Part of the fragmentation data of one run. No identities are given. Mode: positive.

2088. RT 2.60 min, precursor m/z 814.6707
# Product m/z|Int.
72.892|12
98.966|12
163.904|12
184.075|100
185.085|25
222.842|12
234.128|12
283.935|12
316.369|12
352.916|12
377.301|12
377.449|12
427.300|12
803.693|25

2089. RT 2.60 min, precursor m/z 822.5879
# Product m/z|Int.
73.995|33
129.032|33
184.077|67
185.079|33
227.978|33
276.205|33
305.324|33
366.771|33
385.226|33
403.099|33
437.946|33
663.723|67
804.538|67
814.747|100

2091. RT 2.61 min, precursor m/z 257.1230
# Product m/z|Int.
66.037|8
80.050|16
80.950|8
82.068|40
96.049|8
97.030|8
108.045|100
111.057|16
125.072|50
126.085|24
149.027|24
225.091|16
240.094|67
257.121|24

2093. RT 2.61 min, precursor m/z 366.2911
# Product m/z|Int.
44.052|100
51.900|7
60.082|13
70.031|7
73.926|7
85.030|13
86.101|13
95.086|7
98.989|13
110.073|20
113.040|7
135.087|13
156.077|13
344.287|13

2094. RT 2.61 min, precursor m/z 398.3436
# Product m/z|Int.
60.082|13
83.087|3
85.030|100
144.105|7
219.221|4
237.233|2
255.166|3
283.197|2
339.262|6
398.342|42

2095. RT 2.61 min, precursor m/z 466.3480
# Product m/z|Int.
60.083|4
85.029|25
86.100|5
104.109|23
125.006|4
166.061|5
181.031|4
184.083|4
240.112|8
267.173|2
339.262|4
392.304|4
398.342|26
466.350|100

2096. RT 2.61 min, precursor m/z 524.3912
# Product m/z|Int.
104.109|2
184.081|100
185.085|2
186.085|4
466.344|12
506.388|3
524.388|7

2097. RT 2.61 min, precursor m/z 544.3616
# Product m/z|Int.
86.100|3
125.002|2
184.079|100
526.363|3

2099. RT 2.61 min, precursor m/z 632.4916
# Product m/z|Int.
86.095|2
104.106|29
184.077|72
184.856|2
190.055|2
244.865|2
258.111|2
280.006|2
340.723|2
385.268|2
400.679|2
568.369|6
614.483|13
632.488|100

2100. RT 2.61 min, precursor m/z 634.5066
# Product m/z|Int.
104.109|39
105.111|2
125.003|2
127.943|2
136.909|2
184.079|48
186.083|2
214.958|2
227.011|2
614.487|5
616.491|10
618.139|5
632.492|17
634.508|100

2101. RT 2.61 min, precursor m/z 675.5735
# Product m/z|Int.
184.079|100
675.572|8

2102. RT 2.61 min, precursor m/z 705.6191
# Product m/z|Int.
184.079|100
185.085|4
675.561|8
705.618|16

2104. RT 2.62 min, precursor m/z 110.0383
# Product m/z|Int.
40.047|43
40.925|43
42.948|43
43.911|43
45.049|43
48.013|43
49.978|50
55.033|43
56.051|50
57.021|43
66.037|50
82.055|50
83.060|100
95.040|50

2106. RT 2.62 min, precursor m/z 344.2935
# Product m/z|Int.
55.028|11
60.082|7
67.033|5
82.041|20
85.030|100
92.029|4
94.041|18
98.987|4
109.102|4
110.039|63
119.038|51
137.051|42
144.110|4
344.289|11

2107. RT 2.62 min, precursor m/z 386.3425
# Product m/z|Int.
57.073|5
60.084|9
83.087|5
85.029|100
109.108|3
144.107|3
225.232|3
285.209|3
327.258|9
344.289|3
386.342|26

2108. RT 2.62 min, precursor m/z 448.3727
# Product m/z|Int.
60.082|10
71.089|3
75.046|3
85.033|7
86.097|13
97.104|7
98.920|3
102.060|3
125.005|17
136.062|3
184.077|24
334.076|7
386.342|13
448.368|100

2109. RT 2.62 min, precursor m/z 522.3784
# Product m/z|Int.
184.079|100

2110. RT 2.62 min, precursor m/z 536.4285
# Product m/z|Int.
86.104|3
104.108|8
147.071|11
184.079|100
221.096|5
240.112|5
281.063|27
299.070|5
326.971|5
341.027|6
415.046|9
503.133|6
522.376|10
536.425|85

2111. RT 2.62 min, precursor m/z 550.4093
# Product m/z|Int.
86.094|4
104.111|7
125.005|5
184.079|100
281.058|4
299.067|4
532.397|5
536.438|17
550.411|7

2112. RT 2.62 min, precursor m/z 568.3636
# Product m/z|Int.
86.100|3
104.111|3
125.003|3
184.077|100
550.384|3
568.366|13

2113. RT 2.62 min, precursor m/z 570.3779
# Product m/z|Int.
86.099|3
125.011|3
184.077|100
568.352|3
570.371|7

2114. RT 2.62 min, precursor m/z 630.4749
# Product m/z|Int.
60.082|4
76.999|4
85.948|4
86.101|4
104.111|31
105.111|4
112.868|4
184.077|53
186.085|4
214.871|4
223.048|4
321.162|8
612.471|8
630.472|100

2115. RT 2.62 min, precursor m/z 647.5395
# Product m/z|Int.
64.042|2
86.104|2
104.109|4
105.010|2
142.126|2
160.165|2
180.097|2
182.905|2
184.079|100
185.187|2
187.219|2
315.880|2
612.475|4
630.461|11

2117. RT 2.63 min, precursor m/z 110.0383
# Product m/z|Int.
43.003|43
44.923|43
52.026|43
53.962|43
55.030|50
56.053|100
56.965|43
66.038|50
67.041|43
69.033|43
69.950|43
72.052|43
72.902|43
74.916|43

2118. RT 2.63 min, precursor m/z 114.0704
# Product m/z|Int.
43.029|11
44.050|100

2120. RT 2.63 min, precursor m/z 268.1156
# Product m/z|Int.
136.067|100

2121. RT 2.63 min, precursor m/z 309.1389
# Product m/z|Int.
128.056|3
136.067|100
174.068|3

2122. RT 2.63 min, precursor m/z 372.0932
# Product m/z|Int.
60.083|9
85.030|100
136.065|22
144.107|2
211.214|4
313.250|6

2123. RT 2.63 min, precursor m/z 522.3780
# Product m/z|Int.
85.031|3
184.079|100
372.320|3
522.376|3

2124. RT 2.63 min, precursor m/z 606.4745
# Product m/z|Int.
104.109|30
184.079|100
339.293|3
522.379|6
588.459|9
606.476|66

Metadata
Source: Homo sapiens
MS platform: ABI Sciex 6600 TripleTOF
Study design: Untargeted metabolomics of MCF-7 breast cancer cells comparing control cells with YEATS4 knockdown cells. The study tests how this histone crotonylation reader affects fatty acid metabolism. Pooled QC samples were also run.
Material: breast cancer cells
Strain: MCF-7
Genotype: wild type
Sample: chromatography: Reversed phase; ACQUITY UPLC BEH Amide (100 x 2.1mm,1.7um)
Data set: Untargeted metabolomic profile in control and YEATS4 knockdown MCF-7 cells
